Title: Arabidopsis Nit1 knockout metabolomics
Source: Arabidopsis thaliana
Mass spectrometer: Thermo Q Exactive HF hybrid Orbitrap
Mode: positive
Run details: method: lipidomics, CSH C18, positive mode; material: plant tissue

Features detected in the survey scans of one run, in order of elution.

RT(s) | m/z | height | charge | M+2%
478 | 805.6840 | 8.8e5 | 1 | -
478 | 815.7438 | 8.7e5 | 1 | -
478 | 873.7468 | 8.3e5 | 1 | 24
478 | 421.3835 | 6.2e5 | 1 | -
478 | 868.7918 | 5.6e5 | 1 | 36
479 | 281.1653 | 1.0e6 | - | -
479 | 739.6017 | 6.8e5 | 1 | -
479 | 144.1749 | 5.6e5 | - | -
479 | 842.6647 | 6.5e5 | 1 | -
480 | 636.5724 | 1.2e6 | - | -
480 | 685.6654 | 5.8e5 | 1 | -
481 | 922.7333 | 3.0e6 | 1 | 20
481 | 900.7511 | 2.6e6 | 1 | 17
481 | 413.2666 | 1.7e6 | - | -
481 | 209.0811 | 1.1e6 | - | -
481 | 191.0706 | 9.0e5 | - | -
481 | 623.6822 | 6.3e5 | 1 | -
481 | 637.5758 | 5.9e5 | - | -
482 | 765.6911 | 9.0e5 | 1 | 19
482 | 862.6932 | 1.0e6 | 1 | -
483 | 784.6614 | 3.2e6 | 1 | 18
484 | 625.5773 | 4.8e6 | 1 | 8
484 | 819.6911 | 2.9e6 | - | -
484 | 819.6270 | 2.7e6 | 1 | 19
484 | 663.5334 | 2.1e6 | 1 | 15
484 | 823.6432 | 1.7e6 | 1 | 15
484 | 669.6155 | 9.7e5 | - | -
484 | 671.6383 | 8.8e5 | 1 | -
484 | 702.6401 | 7.6e5 | 1 | -
484 | 160.6522 | 7.4e5 | - | -
484 | 151.8887 | 7.3e5 | - | -
484 | 197.0809 | 5.8e5 | - | -
484 | 214.1021 | 1.4e6 | - | -
485 | 214.0742 | 5.6e5 | - | -
485 | 818.6878 | 5.0e6 | - | -
485 | 383.3677 | 2.7e6 | 1 | -
485 | 670.6359 | 2.1e6 | - | -
485 | 423.3989 | 1.5e6 | 1 | -
485 | 160.6479 | 1.1e6 | - | -
485 | 817.6809 | 1.1e6 | - | -
485 | 715.5466 | 1.1e6 | - | -
485 | 820.6951 | 8.4e5 | - | -
486 | 131.1629 | 1.7e6 | - | -
486 | 760.6613 | 1.5e6 | 1 | 20
486 | 830.6889 | 1.3e6 | 1 | -
486 | 844.7040 | 8.2e5 | 1 | 21
486 | 705.5183 | 5.4e5 | 1 | -
487 | 765.6180 | 9.0e5 | 1 | -
488 | 749.6241 | 1.8e6 | 1 | 20
488 | 209.0810 | 1.0e6 | - | -
488 | 835.6427 | 6.4e5 | - | -
488 | 880.6282 | 6.3e5 | 1 | -
488 | 849.6583 | 5.9e5 | 1 | 23
488 | 731.6541 | 1.0e6 | 1 | -
489 | 413.2666 | 1.6e6 | 1 | -
489 | 708.6303 | 1.6e6 | 1 | -
489 | 730.6505 | 1.6e6 | - | -
491 | 214.0778 | 1.4e6 | - | -
492 | 710.6458 | 1.3e6 | 1 | -
492 | 425.3784 | 8.7e5 | 1 | -
492 | 191.0706 | 7.9e5 | - | -
492 | 226.9516 | 6.2e5 | - | -
493 | 967.2648 | 9.8e5 | 1 | 58
493 | 966.2641 | 9.7e5 | - | -
493 | 784.5495 | 7.8e5 | 1 | -
494 | 846.2937 | 1.1e6 | - | -
495 | 597.4886 | 3.4e6 | 1 | -
495 | 847.2950 | 1.0e6 | 1 | 47
495 | 595.4720 | 5.9e5 | - | -
495 | 479.3931 | 5.3e5 | - | -
495 | 599.5033 | 6.8e5 | 1 | -
496 | 646.6142 | 1.1e6 | 1 | -
497 | 716.6136 | 1.3e6 | - | -
497 | 401.2902 | 2.6e6 | 1 | -
497 | 878.6618 | 7.4e5 | 1 | -
497 | 858.7224 | 3.4e6 | 1 | 30
497 | 425.3780 | 3.2e6 | 1 | -
497 | 663.6079 | 1.7e6 | 1 | -
497 | 768.7242 | 1.2e6 | 1 | -
497 | 268.2187 | 1.0e6 | - | -
497 | 583.4424 | 8.6e5 | - | -
497 | 134.3586 | 7.0e5 | - | -
497 | 268.7206 | 5.9e5 | - | -
498 | 295.2271 | 5.6e5 | - | -
498 | 408.3710 | 1.0e6 | - | -
498 | 595.4880 | 6.1e5 | - | -
498 | 229.1954 | 5.9e5 | - | -
499 | 128.0621 | 5.8e5 | - | -
499 | 535.4304 | 5.1e6 | - | -
499 | 231.2109 | 3.3e6 | - | -
499 | 553.4410 | 2.5e6 | 1 | -
499 | 882.7337 | 1.5e6 | 1 | -
499 | 214.1019 | 1.3e6 | - | -
499 | 717.0056 | 1.1e6 | - | -
499 | 159.1169 | 1.1e6 | - | -
499 | 716.8290 | 8.8e5 | 2 | -
499 | 274.2613 | 8.3e5 | - | -
499 | 673.5928 | 7.8e5 | - | -
499 | 587.5553 | 7.7e5 | - | -
499 | 745.7064 | 7.6e5 | - | -
499 | 170.6564 | 7.3e5 | - | -
499 | 490.4493 | 7.2e5 | - | -
499 | 246.2299 | 7.2e5 | - | -
499 | 150.1359 | 6.8e5 | - | -
499 | 476.4335 | 6.6e5 | - | -
499 | 297.2579 | 6.5e5 | - | -
499 | 462.4177 | 6.3e5 | - | -
499 | 301.2892 | 6.3e5 | - | -
499 | 145.1013 | 6.2e5 | - | -
499 | 503.4612 | 6.0e5 | - | -
499 | 831.5045 | 5.7e5 | - | -
499 | 749.6230 | 1.6e6 | 1 | -
499 | 718.7519 | 1.6e6 | - | -
499 | 712.6411 | 1.5e6 | - | -
500 | 161.1326 | 1.6e6 | - | -
500 | 423.3989 | 1.5e6 | 1 | -
500 | 287.2735 | 1.5e6 | - | -
500 | 435.3984 | 1.0e6 | - | -
500 | 175.1483 | 9.8e5 | - | -
500 | 571.5240 | 8.0e5 | - | -
500 | 529.4771 | 7.9e5 | - | -
500 | 315.3050 | 7.8e5 | - | -
500 | 741.7607 | 7.3e5 | - | -
500 | 191.1795 | 4.4e6 | - | -
500 | 189.1639 | 4.4e6 | 1 | -
500 | 205.1953 | 4.3e6 | - | -
500 | 531.4930 | 4.2e6 | 1 | -
500 | 203.1796 | 4.2e6 | 1 | -
500 | 463.4303 | 3.9e6 | 1 | -
500 | 177.1639 | 3.9e6 | 1 | -
500 | 395.3676 | 3.8e6 | 1 | -
500 | 545.5086 | 3.6e6 | 1 | -
500 | 245.2266 | 3.1e6 | - | -
500 | 391.3361 | 3.1e6 | 1 | -
500 | 285.2579 | 2.9e6 | - | -
500 | 257.2267 | 2.3e6 | - | -
500 | 325.2892 | 2.3e6 | - | -
500 | 449.4145 | 2.1e6 | 1 | -
500 | 137.1326 | 2.1e6 | - | -
500 | 421.3830 | 2.1e6 | 1 | -
500 | 353.3205 | 2.1e6 | 1 | -
500 | 457.3832 | 1.9e6 | - | -
500 | 299.2736 | 1.7e6 | - | -
500 | 355.3362 | 1.6e6 | - | -
500 | 133.1012 | 1.3e6 | - | -
500 | 557.5086 | 1.1e6 | - | -
500 | 121.1013 | 1.1e6 | - | -
500 | 261.2579 | 9.6e5 | - | -
500 | 326.2926 | 8.8e5 | - | -
500 | 741.7454 | 8.3e5 | - | -
500 | 173.1327 | 8.3e5 | - | -
500 | 215.1796 | 8.2e5 | - | -
500 | 233.2265 | 7.4e5 | - | -
501 | 149.1327 | 5.1e6 | - | -
501 | 179.4202 | 4.9e6 | - | -
501 | 599.5551 | 4.3e6 | 1 | 7
501 | 259.2423 | 4.1e6 | 1 | -
501 | 273.2579 | 3.7e6 | - | -
501 | 407.3676 | 2.7e6 | - | -
501 | 135.1169 | 2.3e6 | - | -
501 | 313.2892 | 2.2e6 | - | -
501 | 489.4459 | 1.9e6 | - | -
501 | 491.4616 | 1.8e6 | 1 | -
501 | 863.6736 | 1.7e6 | - | -
501 | 475.4306 | 1.6e6 | - | -
501 | 219.2110 | 1.5e6 | - | -
501 | 716.3251 | 1.4e6 | 1 | -
501 | 170.4053 | 1.3e6 | - | -
501 | 147.1169 | 1.2e6 | - | -
501 | 519.4922 | 1.1e6 | - | -
501 | 517.4771 | 1.0e6 | - | -
501 | 573.5396 | 9.7e5 | - | -
501 | 170.4098 | 9.2e5 | - | -
501 | 123.1169 | 9.2e5 | - | -
501 | 339.3050 | 1.8e6 | - | -
501 | 393.3518 | 1.4e6 | - | -
501 | 543.4931 | 9.8e5 | - | -
501 | 713.6448 | 9.2e5 | - | -
501 | 585.5399 | 8.6e5 | - | -
501 | 737.5998 | 3.5e6 | 1 | -
501 | 163.1482 | 2.9e6 | - | -
501 | 743.6820 | 2.4e6 | - | -
501 | 271.2422 | 2.3e6 | 1 | -
501 | 461.4144 | 1.7e6 | - | -
501 | 864.6771 | 1.6e6 | - | -
501 | 701.6707 | 1.5e6 | - | -
501 | 180.4032 | 1.3e6 | - | -
501 | 711.4307 | 1.2e6 | - | -
501 | 367.3364 | 1.2e6 | - | -
501 | 243.2109 | 1.0e6 | - | -
501 | 151.1482 | 7.7e5 | - | -
501 | 180.4079 | 7.2e5 | - | -
502 | 187.0577 | 1.0e6 | - | -
503 | 779.5835 | 1.0e6 | - | -
503 | 739.6048 | 7.2e5 | - | -
503 | 784.5486 | 6.3e5 | - | -
504 | 1052.3569 | 9.3e5 | 1 | -
504 | 1050.3565 | 8.1e5 | - | -
504 | 698.5891 | 1.3e6 | 1 | -
504 | 1051.3575 | 8.7e5 | - | -
